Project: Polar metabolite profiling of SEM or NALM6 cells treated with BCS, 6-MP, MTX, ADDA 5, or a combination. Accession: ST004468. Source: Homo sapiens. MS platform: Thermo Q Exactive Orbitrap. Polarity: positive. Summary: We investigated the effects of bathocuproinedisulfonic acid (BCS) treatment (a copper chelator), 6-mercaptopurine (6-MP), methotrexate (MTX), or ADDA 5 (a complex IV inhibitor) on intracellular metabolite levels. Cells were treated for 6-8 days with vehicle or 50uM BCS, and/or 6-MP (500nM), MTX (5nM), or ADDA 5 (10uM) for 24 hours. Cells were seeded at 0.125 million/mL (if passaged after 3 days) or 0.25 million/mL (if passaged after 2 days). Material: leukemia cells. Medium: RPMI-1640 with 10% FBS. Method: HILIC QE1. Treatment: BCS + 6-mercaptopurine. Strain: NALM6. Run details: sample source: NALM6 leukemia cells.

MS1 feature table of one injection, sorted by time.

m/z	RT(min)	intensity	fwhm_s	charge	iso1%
254.120	0.93	2.8e5	28	-	-
236.110	0.93	1.4e5	25	-	-
73.076	0.93	1.3e5	14	-	-
401.198	0.93	1.1e5	49	-	-
117.138	0.93	9.9e4	31	-	-
158.165	0.93	9.7e4	13	-	-
194.117	0.93	8.9e4	55	-	-
152.047	0.93	8.2e4	36	-	-
308.167	0.93	5.3e4	12	-	-
476.393	0.93	5.2e4	31	-	-
289.247	0.93	4.9e4	20	-	-
143.081	0.93	4.5e4	12	-	-
254.084	0.93	4.4e4	15	-	-
250.177	0.96	1.1e5	74	-	-
146.980	0.96	8.4e4	47	-	-
278.247	0.96	8.3e4	42	-	-
151.096	0.96	8.2e4	26	-	-
396.162	0.96	8.1e4	40	-	-
141.089	0.96	7.9e4	14	-	-
245.072	0.96	7.6e4	25	-	-
136.075	0.96	6.7e4	21	-	-
142.061	0.96	6.2e4	25	-	-
188.128	0.96	6.0e4	15	-	-
415.172	0.96	5.2e4	17	-	-
346.331	0.96	4.2e4	11	-	-
124.080	0.98	7.2e5	8	-	-
124.098	0.98	3.0e5	6	-	-
170.081	0.98	6.6e4	21	-	-
72.081	1.01	1.1e5	89	-	-
451.258	1.01	5.6e4	20	-	-
133.060	1.01	4.9e4	14	-	-
432.387	1.01	4.8e4	11	-	-
144.065	1.01	4.5e4	11	-	-
242.175	1.04	6.7e4	53	-	-
140.126	1.04	5.8e4	37	-	-
101.034	1.04	5.4e4	29	-	-
124.059	1.04	5.4e4	18	-	-
96.068	1.04	5.3e4	34	-	-
144.102	1.04	4.4e4	15	-	-
343.147	1.06	8.0e4	58	-	-
503.229	1.06	7.9e4	39	-	-
357.170	1.06	7.3e4	30	-	-
88.112	1.06	7.1e4	23	-	-
208.169	1.06	5.7e4	25	-	-
113.034	1.06	5.3e4	18	-	-
351.160	1.06	4.8e4	18	-	-
280.162	1.06	4.5e4	15	-	-
440.943	1.06	4.4e4	14	-	-
397.378	1.06	4.3e4	16	-	-
111.091	1.09	8.1e5	27	1	8
75.055	1.09	8.0e5	39	-	-
113.107	1.09	3.9e5	72	-	-
124.102	1.09	1.1e5	22	-	-
160.097	1.09	6.9e4	35	-	-
311.179	1.09	6.0e4	11	-	-
425.410	1.09	4.7e4	14	-	-
166.071	1.09	4.6e4	20	-	-
305.141	1.09	4.3e4	19	-	-
191.164	1.09	4.1e4	37	-	-
397.165	1.09	4.0e4	21	-	-
82.052	1.12	5.3e5	7	-	-
139.073	1.12	5.1e5	8	-	-
126.093	1.12	3.7e5	19	-	-
98.074	1.12	1.4e5	10	-	-
150.102	1.12	8.8e4	46	-	-
109.063	1.12	8.3e4	20	-	-
110.071	1.12	8.0e4	64	-	-
71.060	1.12	7.5e4	23	-	-
130.086	1.12	7.4e4	17	-	-
765.575	1.12	6.8e4	16	-	-
182.165	1.12	6.5e4	27	-	-
163.133	1.12	5.7e4	27	-	-
128.082	1.12	5.0e4	20	-	-
169.097	1.12	4.5e4	23	-	-
124.123	1.14	4.8e5	25	-	-
72.044	1.14	6.1e4	86	-	-
200.128	1.14	4.6e4	18	-	-
289.247	1.17	5.6e4	8	-	-
182.190	1.17	5.2e4	11	-	-
193.143	1.23	8.7e4	39	-	-
464.373	1.23	6.3e4	57	-	-
734.566	1.25	6.5e4	16	-	-
242.211	1.25	6.2e4	29	-	-
124.021	1.25	5.3e4	16	-	-
157.060	1.25	5.1e4	15	-	-
682.485	1.28	7.7e4	50	-	-
176.082	1.28	5.5e4	15	-	-
123.445	1.31	1.0e5	23	-	-
124.732	1.31	1.0e5	20	-	-
196.060	1.31	6.8e4	13	-	-
123.091	1.31	5.1e4	21	-	-
206.066	1.31	4.6e4	16	-	-
124.077	1.33	3.8e5	8	-	-
124.102	1.33	1.9e5	10	-	-
124.062	1.33	1.4e5	10	-	-
124.111	1.33	7.8e4	18	-	-
161.096	1.33	5.8e4	26	-	-
182.009	1.36	4.3e4	11	-	-
549.231	1.39	8.6e4	13	-	-
225.196	1.39	5.6e4	26	-	-
